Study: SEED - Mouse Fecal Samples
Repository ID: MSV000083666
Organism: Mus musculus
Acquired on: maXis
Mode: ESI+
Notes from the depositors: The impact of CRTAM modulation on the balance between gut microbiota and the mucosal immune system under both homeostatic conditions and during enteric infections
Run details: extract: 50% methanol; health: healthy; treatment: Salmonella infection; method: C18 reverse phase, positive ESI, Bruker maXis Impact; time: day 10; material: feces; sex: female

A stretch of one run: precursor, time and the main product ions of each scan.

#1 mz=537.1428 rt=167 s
intense: 205.0167 223.0272 371.0797 241.0379
moderate: 389.0900 187.0061 206.0201
faint: 372.0831 224.0303 242.0413 259.0490 390.0929

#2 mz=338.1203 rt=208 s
intense: 164.0698 136.0751
moderate: 165.0713 182.0788
faint: 124.0743 107.0472 279.1156 106.0652 195.0638 130.0901

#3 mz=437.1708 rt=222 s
intense: 378.0974 420.1450
moderate: 379.1000 437.1732 421.1464 349.0725
faint: 366.0984 348.0890 380.1017 346.0751 319.0586 306.0502 422.1521 351.0840 120.0791 302.0740 323.0889 318.0547 291.0648 364.0807 136.0751

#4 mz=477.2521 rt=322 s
intense: 431.2464 449.2572
moderate: 432.2501 450.2614 413.2364 395.2274
faint: 414.2383 433.2502 187.1471 161.1334 451.2648 467.2687 119.0842 133.1007 396.2317 189.1643 135.1151 149.0914 206.1031 466.2580 147.1159 145.0993

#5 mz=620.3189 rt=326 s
intense: 540.0067 477.9894
moderate: 558.0194 475.9952 393.9703 455.9881 415.9724 413.9771 331.9532 541.0090
faint: 289.9435 351.9581 478.9883 230.0437 620.3145 559.0173 457.9820 333.9476 290.9299 395.9632 353.9545 168.0015

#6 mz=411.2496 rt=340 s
intense: 411.2513
faint: 228.3199

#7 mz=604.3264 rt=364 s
intense: 214.0467 604.3272 413.2679
moderate: 414.2675 215.0513
faint: 140.0692

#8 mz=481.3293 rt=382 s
intense: 481.3295
faint: 149.0936

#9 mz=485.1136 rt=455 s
intense: 485.1120
faint: 217.1328 219.1122 319.1117 375.1734 245.1275 217.0982

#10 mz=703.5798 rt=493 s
intense: 184.0730
moderate: 566.5504 185.0786
faint: 567.5587 340.3252

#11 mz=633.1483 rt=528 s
intense: 633.1506
faint: 355.0706 357.0692 329.2464 299.0704 158.9637

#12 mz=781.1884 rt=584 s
intense: 781.1865
moderate: 216.9215 226.9483
faint: 352.8976 158.9628 200.9536

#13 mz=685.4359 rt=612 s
intense: 685.4382
moderate: 226.9499 216.9216 158.9631 218.9201
faint: 352.7994 683.6378 683.4404 140.0698 200.9533 682.3936 344.7710

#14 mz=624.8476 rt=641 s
intense: 622.0293
moderate: 623.0322 226.9503 540.0089
faint: 216.9219 477.9905 158.9637 475.9978 558.0170 351.9614 218.9183 413.9750 200.9497

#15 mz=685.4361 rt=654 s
intense: 685.4365

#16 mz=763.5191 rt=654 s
intense: 101.0703
moderate: 226.9501 216.9202
faint: 352.8955 158.9621 102.0706 420.8824 362.9222 218.9195 354.8994 90.9751 100.1110

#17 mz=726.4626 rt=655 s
intense: 685.4363 686.4397
moderate: 687.4438

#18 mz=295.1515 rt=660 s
intense: 90.9759
moderate: 158.9642 237.1073 179.0644
faint: 235.0940 226.9515 195.0993 295.1557

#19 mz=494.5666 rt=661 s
intense: 494.5642 158.9621
moderate: 226.9489 90.9762
faint: 123.0408 156.9863 195.1001 181.0828 209.0780 225.0742 264.1278 162.9965

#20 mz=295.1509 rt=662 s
intense: 90.9756
moderate: 158.9637 179.0673 237.1139
faint: 226.9515 295.1519 195.1002

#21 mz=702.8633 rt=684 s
intense: 226.9509
moderate: 158.9637 362.9249
faint: 430.9081 294.9373 90.9754 227.9547 200.9539 216.9223 195.1017 228.9546

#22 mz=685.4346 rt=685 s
intense: 685.4364
faint: 226.9517 216.9222 683.6271 158.9632 218.9219 80.9487 683.4287 682.5626 200.9526 342.8703 165.0857 243.9450 90.9755

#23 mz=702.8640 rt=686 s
intense: 226.9504
moderate: 158.9631 362.9267
faint: 430.9136 294.9385 90.9768 123.0387 227.9533 699.6390

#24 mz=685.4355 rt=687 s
intense: 685.4352
faint: 226.9518 216.9238 158.9648 683.4318 683.6356 90.9757 200.9531 559.5103 218.9185 352.8926 237.1085 312.2960 683.4877 123.0438 354.8882

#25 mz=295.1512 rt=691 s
intense: 90.9759
moderate: 158.9635 179.0656 226.9497 237.1101
faint: 195.0997 235.0915 93.0675

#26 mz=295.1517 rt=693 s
intense: 90.9759
moderate: 158.9627 237.1089
faint: 235.0954 179.0662 226.9525 295.1533

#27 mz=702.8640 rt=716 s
intense: 226.9509
moderate: 158.9636 362.9250
faint: 294.9417 90.9761 430.9149 227.9536

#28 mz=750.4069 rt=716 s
intense: 709.3828 711.3821 710.3846
moderate: 226.9504 712.3849
faint: 216.9201 90.9761 243.9453 158.9625 351.1775 352.8939 747.4642 713.3878 227.9533 123.0413 303.0781

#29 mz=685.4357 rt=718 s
intense: 685.4365
moderate: 226.9507 216.9230
faint: 158.9633 218.9166 683.6268 137.0576 342.8707 352.8943 683.4483 327.1786 90.9773

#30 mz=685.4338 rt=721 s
intense: 685.4376
moderate: 226.9509 216.9219
faint: 158.9633 352.8952 683.6302 218.9226 132.9888 211.0929 251.1291 284.9887 683.3870 439.8065

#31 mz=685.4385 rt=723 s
intense: 685.4374
moderate: 216.9231 226.9528 158.9627
faint: 200.9542 218.9201 683.6390 683.4193 683.3576 336.9232 123.0412 198.9620 683.3196 243.9393 285.0696 227.9558

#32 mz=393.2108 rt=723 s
intense: 393.2092
moderate: 90.9756 391.1935
faint: 226.9492 158.9629 193.0817

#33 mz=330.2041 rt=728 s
intense: 165.1124 124.0866
moderate: 207.1233 148.0867
faint: 83.0613 107.0603 230.1345 166.0981 231.1244 208.1272

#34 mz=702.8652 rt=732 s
intense: 226.9505
moderate: 158.9640 362.9244
faint: 90.9769 280.8971 294.9331 227.9536 216.9194
